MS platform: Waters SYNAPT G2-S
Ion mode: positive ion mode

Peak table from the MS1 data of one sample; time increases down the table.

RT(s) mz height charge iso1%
1187 326.379 3.5e2 - -
1187 369.016 3.5e2 - -
1187 142.976 2.1e2 - -
1187 335.340 2.1e2 - -
1187 226.022 1.9e2 - -
1187 779.155 1.7e2 - -
1187 681.492 1.6e2 - -
1187 226.971 1.3e2 - -
1188 686.205 4.3e2 - -
1188 280.094 2.5e2 - -
1190 180.979 2.8e2 - -
1190 100.024 2.3e2 - -
1190 199.978 2.0e2 - -
1190 183.999 1.9e2 - -
1190 247.164 1.6e2 - -
1190 542.986 1.5e2 - -
1191 171.149 3.6e2 - -
1191 200.988 2.6e2 - -
1191 258.957 2.5e2 - -
1191 243.990 1.4e2 - -
1192 460.474 2.0e2 - -
1192 339.966 1.6e2 - -
1192 354.939 1.5e2 - -
1193 233.077 1.5e2 - -
1193 694.184 1.5e2 - -
1193 316.996 1.3e2 - -
1195 103.075 3.0e2 - -
1195 187.126 2.2e2 - -
1195 516.536 1.4e2 - -
1195 663.452 1.3e2 - -
1196 751.220 4.7e2 - -
1196 413.265 3.5e2 - -
1196 685.187 2.8e2 - -
1196 302.019 2.6e2 - -
1196 525.003 1.6e2 - -
1197 388.394 2.5e2 - -
1197 613.183 1.6e2 - -
1197 436.945 1.6e2 - -
1197 281.049 1.5e2 - -
1198 243.021 3.8e2 - -
1198 324.990 3.8e2 - -
1198 100.979 1.4e2 - -
1199 550.622 3.9e2 - -
1199 287.046 2.4e2 - -
1199 175.132 2.2e2 - -
1199 181.169 2.2e2 - -
1199 285.013 1.9e2 - -
1199 346.309 1.8e2 - -
1199 368.422 1.7e2 - -
1199 481.972 1.7e2 - -
1200 200.990 2.9e2 - -
1200 101.950 1.9e2 - -
1201 269.302 1.7e2 - -
1202 143.039 3.7e2 - -
1202 308.012 3.4e2 - -
1202 400.971 2.7e2 - -
1202 752.241 2.4e2 - -
1202 231.123 1.8e2 - -
1202 762.214 1.8e2 - -
1202 140.990 1.4e2 - -
1203 835.236 3.6e2 - -
1203 801.238 3.1e2 - -
1203 348.326 2.9e2 - -
1203 258.278 2.6e2 - -
1203 800.241 2.6e2 - -
1203 711.213 2.3e2 - -
1203 687.189 2.2e2 - -
1203 369.020 1.7e2 - -
1203 537.162 1.7e2 - -
1203 173.078 1.6e2 - -
1203 522.596 1.6e2 - -
1203 449.021 1.4e2 - -
1204 480.977 4.2e2 - -
1204 356.962 2.4e2 - -
1204 335.339 1.6e2 - -
1204 310.201 1.5e2 - -
1205 194.153 3.7e2 - -
1205 199.180 2.9e2 - -
1205 148.086 1.7e2 - -
1205 372.939 1.5e2 - -
1206 384.997 3.8e2 - -
1206 245.016 2.2e2 - -
1206 551.633 1.6e2 - -
1206 615.452 1.5e2 - -
1207 301.015 3.9e2 - -
1207 516.540 2.0e2 - -
1208 247.003 2.1e2 - -
1208 229.003 1.8e2 - -
1208 376.929 1.3e2 - -
1209 102.968 4.6e2 - -
1209 759.206 3.4e2 - -
1209 244.979 2.8e2 - -
1209 199.974 1.5e2 - -
1211 217.106 2.8e2 - -
1211 224.024 2.8e2 - -
1211 760.232 2.5e2 - -
1211 161.042 2.2e2 - -
1211 326.381 2.1e2 - -
1211 280.979 1.6e2 - -
1211 285.009 1.6e2 - -
